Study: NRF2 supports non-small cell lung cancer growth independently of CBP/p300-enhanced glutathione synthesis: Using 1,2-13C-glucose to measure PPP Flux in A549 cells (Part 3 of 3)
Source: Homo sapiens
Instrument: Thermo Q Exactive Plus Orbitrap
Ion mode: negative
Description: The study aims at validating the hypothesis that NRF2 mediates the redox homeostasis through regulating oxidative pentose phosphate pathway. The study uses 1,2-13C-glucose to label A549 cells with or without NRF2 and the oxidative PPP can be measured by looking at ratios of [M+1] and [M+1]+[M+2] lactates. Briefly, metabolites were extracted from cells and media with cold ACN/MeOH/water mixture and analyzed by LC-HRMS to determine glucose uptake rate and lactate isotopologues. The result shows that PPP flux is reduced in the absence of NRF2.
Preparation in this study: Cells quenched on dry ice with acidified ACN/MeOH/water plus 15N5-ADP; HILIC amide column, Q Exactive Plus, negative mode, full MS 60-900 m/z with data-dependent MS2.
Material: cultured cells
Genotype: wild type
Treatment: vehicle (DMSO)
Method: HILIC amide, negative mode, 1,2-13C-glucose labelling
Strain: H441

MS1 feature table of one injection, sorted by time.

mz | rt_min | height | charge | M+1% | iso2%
96.968 | 6.80 | 2.6e6 | - | - | -
82.953 | 6.80 | 4.0e6 | - | - | -
134.046 | 6.81 | 2.2e6 | - | - | -
119.016 | 6.81 | 1.0e6 | - | - | -
84.950 | 6.83 | 1.4e6 | - | - | -
130.086 | 6.83 | 1.1e6 | - | - | -
117.928 | 6.83 | 7.9e5 | - | - | -
111.019 | 6.83 | 8.5e5 | - | - | -
286.912 | 6.85 | 5.3e5 | - | - | -
119.034 | 6.86 | 4.7e5 | - | - | -
210.931 | 6.87 | 9.1e5 | - | - | -
84.950 | 6.88 | 1.3e6 | - | - | -
114.933 | 6.89 | 3.7e5 | - | - | -
114.055 | 6.91 | 1.6e6 | - | - | -
117.928 | 6.91 | 9.0e5 | - | - | -
141.019 | 6.92 | 3.4e5 | - | - | -
188.009 | 6.93 | 4.8e5 | - | - | -
238.981 | 6.94 | 3.1e5 | - | - | -
114.055 | 6.94 | 1.6e6 | - | - | -
343.037 | 6.95 | 1.5e6 | 1 | 34 | -
119.034 | 6.95 | 3.9e5 | - | - | -
82.953 | 6.96 | 3.0e6 | - | - | -
61.017 | 6.97 | 5.1e6 | - | - | -
187.009 | 6.97 | 4.5e6 | - | - | -
114.055 | 6.97 | 1.7e6 | - | - | -
184.009 | 6.97 | 1.1e6 | - | - | -
96.968 | 6.98 | 2.0e6 | - | - | -
189.007 | 6.98 | 6.2e5 | - | - | -
202.026 | 6.99 | 5.0e6 | 1 | 18 | 8
130.086 | 6.99 | 9.8e5 | - | - | -
61.987 | 6.99 | 5.0e6 | - | - | -
236.992 | 6.99 | 5.3e5 | - | - | -
283.029 | 7.00 | 1.5e6 | - | - | -
82.953 | 7.01 | 3.0e6 | - | - | -
96.968 | 7.01 | 1.9e6 | - | - | -
301.027 | 7.01 | 3.3e5 | - | - | -
114.055 | 7.01 | 1.6e6 | - | - | -
379.004 | 7.01 | 6.5e5 | - | - | -
345.034 | 7.01 | 4.1e5 | - | - | -
159.014 | 7.01 | 4.0e5 | - | - | -
119.034 | 7.04 | 4.9e5 | - | - | -
134.046 | 7.04 | 2.1e6 | - | - | -
117.928 | 7.05 | 8.1e5 | - | - | -
96.968 | 7.05 | 2.1e6 | - | - | -
201.016 | 7.05 | 3.3e5 | - | - | -
89.023 | 7.08 | 1.9e6 | - | - | -
82.953 | 7.08 | 3.3e6 | - | - | -
119.034 | 7.09 | 4.1e5 | - | - | -
88.039 | 7.12 | 1.7e6 | - | - | -
114.055 | 7.12 | 1.6e6 | - | - | -
134.046 | 7.12 | 2.1e6 | - | - | -
119.034 | 7.12 | 3.9e5 | - | - | -
111.019 | 7.14 | 8.0e5 | - | - | -
130.086 | 7.15 | 1.0e6 | - | - | -
65.013 | 7.15 | 8.6e5 | - | - | -
142.019 | 7.15 | 7.1e5 | - | - | -
134.046 | 7.16 | 2.2e6 | - | - | -
111.019 | 7.16 | 8.3e5 | - | - | -
88.039 | 7.17 | 1.8e6 | - | - | -
119.016 | 7.17 | 1.0e6 | - | - | -
129.055 | 7.18 | 4.2e5 | - | - | -
114.055 | 7.19 | 1.7e6 | - | - | -
117.928 | 7.19 | 7.0e5 | - | - | -
142.019 | 7.21 | 7.5e5 | - | - | -
119.034 | 7.21 | 4.1e5 | - | - | -
82.953 | 7.23 | 3.8e6 | - | - | -
119.016 | 7.23 | 8.8e5 | 1 | 5 | -
114.055 | 7.24 | 1.6e6 | - | - | -
119.034 | 7.24 | 4.1e5 | - | - | -
112.050 | 7.25 | 3.9e5 | - | - | -
119.034 | 7.27 | 4.2e5 | - | - | -
82.953 | 7.28 | 3.9e6 | - | - | -
142.019 | 7.28 | 7.0e5 | - | - | -
119.016 | 7.28 | 9.2e5 | - | - | -
135.020 | 7.29 | 3.8e5 | - | - | -
134.046 | 7.29 | 2.1e6 | - | - | -
117.928 | 7.29 | 7.3e5 | - | - | -
133.013 | 7.30 | 3.1e6 | - | - | -
112.984 | 7.30 | 4.9e5 | - | - | -
130.086 | 7.31 | 9.0e5 | - | - | -
96.968 | 7.33 | 2.1e6 | - | - | -
129.055 | 7.34 | 4.7e5 | - | - | -
61.017 | 7.35 | 5.1e6 | - | - | -
84.950 | 7.37 | 1.5e6 | - | - | -
114.055 | 7.38 | 1.7e6 | - | - | -
117.928 | 7.38 | 6.7e5 | - | - | -
119.034 | 7.38 | 4.5e5 | - | - | -
135.020 | 7.38 | 3.9e5 | - | - | -
89.023 | 7.38 | 2.3e6 | - | - | -
114.055 | 7.40 | 1.6e6 | - | - | -
134.046 | 7.41 | 2.0e6 | - | - | -
133.013 | 7.42 | 3.9e6 | - | - | -
91.030 | 7.43 | 1.1e6 | - | - | -
130.086 | 7.44 | 8.5e5 | - | - | -
142.019 | 7.44 | 8.1e5 | - | - | -
114.055 | 7.45 | 1.6e6 | - | - | -
96.968 | 7.46 | 1.9e6 | - | - | -
82.953 | 7.47 | 4.0e6 | - | - | -
111.019 | 7.47 | 8.8e5 | - | - | -
119.034 | 7.47 | 4.8e5 | - | - | -
